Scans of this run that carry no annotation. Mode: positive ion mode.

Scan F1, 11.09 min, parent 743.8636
107.9655/49.12
117.0920/63.96
157.1048/31.98
175.1342/41.28
186.1182/28.49
380.2392/27.91
409.2635/100.00
409.7672/32.84
438.2854/47.97
447.2801/33.13
467.3045/56.98
505.3362/53.76
679.4591/40.41
737.5010/31.98

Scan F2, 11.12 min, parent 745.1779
175.1336/6.17
380.2437/8.13
389.2516/8.45
409.2683/9.92
438.2932/6.58
438.7867/6.37
447.2936/10.91
467.3117/10.13
496.3287/6.17
505.3279/6.82
525.3560/6.01
621.4174/6.74
737.4896/13.53
745.1781/100.00

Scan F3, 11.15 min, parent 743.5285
117.0905/68.41
175.1329/52.98
409.2623/53.66
438.2915/77.54
447.2912/79.98
467.3146/70.17
467.8166/51.22
496.3341/100.00
496.8297/68.41
505.3358/51.56
525.3545/45.26
621.4228/48.07
679.4589/55.42
737.5073/77.20

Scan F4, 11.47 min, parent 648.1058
158.9626/8.72
162.9993/7.89
226.9509/9.87
313.2014/9.24
447.2958/10.49
646.4283/10.18
648.1055/100.00

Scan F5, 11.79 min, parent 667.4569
90.9775/15.45
158.9631/41.48
162.9988/6.11
226.9524/51.10
230.9861/6.25
233.1734/5.61
505.3381/6.25
554.3672/5.75
563.3790/7.98
665.4299/6.25
665.9457/6.18
667.4543/100.00

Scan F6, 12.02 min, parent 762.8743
117.0913/53.27
158.9652/58.06
175.1304/33.64
226.9509/100.00
409.7711/32.15
438.2905/53.86
467.3060/44.04
496.3275/47.92
505.3300/32.15
525.3497/37.50
554.3719/29.76
554.8731/30.66
679.4604/43.46
737.5020/45.83

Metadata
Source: Rattus norvegicus
Mass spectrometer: impact
Material: cecal content
Method: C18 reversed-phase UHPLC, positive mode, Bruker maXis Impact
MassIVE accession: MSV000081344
